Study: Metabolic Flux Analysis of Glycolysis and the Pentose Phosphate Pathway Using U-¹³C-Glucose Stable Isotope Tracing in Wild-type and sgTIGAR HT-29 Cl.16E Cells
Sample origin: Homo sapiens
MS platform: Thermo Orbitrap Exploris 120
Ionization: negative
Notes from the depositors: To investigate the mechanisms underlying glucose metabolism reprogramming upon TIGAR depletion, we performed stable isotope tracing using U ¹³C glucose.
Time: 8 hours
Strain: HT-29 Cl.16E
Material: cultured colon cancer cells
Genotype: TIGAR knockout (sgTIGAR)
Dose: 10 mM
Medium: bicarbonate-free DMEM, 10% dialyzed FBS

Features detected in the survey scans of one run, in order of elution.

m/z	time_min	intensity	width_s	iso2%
203.0822	6.28	1.8e5	4	-
116.0256	6.29	4.5e5	11	-
427.0257	6.29	4.3e5	5	-
175.0159	6.29	3.1e5	9	-
567.9227	6.29	1.9e5	5	-
808.4543	6.29	1.8e5	5	-
196.0365	6.29	1.7e6	6	-
527.9704	6.29	1.5e6	8	-
115.0222	6.29	7.5e5	5	-
173.0092	6.29	5.2e5	9	-
555.9594	6.29	2.9e5	6	-
608.9733	6.29	2.3e5	4	-
113.0155	6.30	1.2e6	5	-
112.0122	6.30	1.2e6	7	-
197.0398	6.30	7.7e5	6	-
114.0189	6.30	6.8e5	7	-
87.0087	6.30	3.9e5	11	-
534.9937	6.30	3.2e5	6	-
129.0194	6.30	2.9e5	9	-
694.0710	6.30	2.3e5	4	-
532.9871	6.30	1.5e6	8	-
135.0210	6.30	9.9e5	2	-
196.8948	6.30	4.1e5	4	-
541.4645	6.30	1.9e5	4	-
795.9624	6.30	1.8e5	2	-
85.0295	6.31	2.5e5	10	-
141.0170	6.32	1.2e6	1	-
112.0517	6.32	6.9e5	17	-
134.8947	6.32	2.6e5	3	-
533.9905	6.33	6.4e5	8	-
338.0665	6.33	1.7e6	2	25
229.0466	6.33	1.3e6	3	23
247.0572	6.33	5.9e5	3	20
254.9912	6.34	8.6e5	2	-
261.0113	6.34	6.8e5	2	-
232.0567	6.34	2.2e5	3	-
113.0357	6.34	2.1e5	3	-
631.9559	6.34	1.9e5	10	-
554.9692	6.34	3.8e5	7	24
386.0334	6.34	1.8e5	3	-
